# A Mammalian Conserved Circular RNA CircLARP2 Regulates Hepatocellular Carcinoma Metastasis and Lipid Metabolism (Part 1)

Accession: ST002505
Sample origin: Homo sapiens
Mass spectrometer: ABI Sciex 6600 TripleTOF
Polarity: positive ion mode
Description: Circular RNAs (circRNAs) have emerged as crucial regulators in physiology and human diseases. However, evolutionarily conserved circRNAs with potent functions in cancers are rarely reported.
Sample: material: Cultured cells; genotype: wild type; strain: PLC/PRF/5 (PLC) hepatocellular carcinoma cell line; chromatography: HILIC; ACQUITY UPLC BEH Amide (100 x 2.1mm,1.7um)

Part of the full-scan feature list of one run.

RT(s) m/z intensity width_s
32 111.116 6.2e3 4
32 139.112 4.2e3 6
32 123.080 2.9e3 4
33 327.253 2.2e4 3
33 468.386 1.9e4 3
33 350.304 1.7e4 5
33 308.295 1.6e4 4
33 242.210 8.5e3 4
33 119.086 5.2e3 6
33 268.225 4.7e3 4
33 600.465 2.2e4 2
33 130.063 1.4e4 4
33 214.180 1.3e4 4
33 276.231 1.2e4 3
33 292.225 1.1e4 4
33 310.234 1.0e4 3
33 326.251 9.5e3 3
33 200.163 9.4e3 6
33 344.314 8.4e3 6
33 243.210 7.4e3 4
33 161.116 6.3e3 4
33 186.148 6.0e3 6
33 388.275 6.0e3 4
33 197.154 5.9e3 4
33 373.347 5.7e3 2
33 133.084 5.4e3 5
33 224.162 4.0e3 7
34 281.193 1.8e4 3
34 198.128 1.1e4 3
34 372.343 1.1e4 5
34 130.065 9.7e3 4
34 194.114 6.0e3 5
34 416.245 5.1e3 2
35 780.550 2.1e4 3
35 815.630 1.2e4 3
35 800.611 1.2e4 3
35 813.616 1.0e4 2
35 743.569 7.3e3 3
35 750.534 7.2e3 4
35 724.522 7.2e3 6
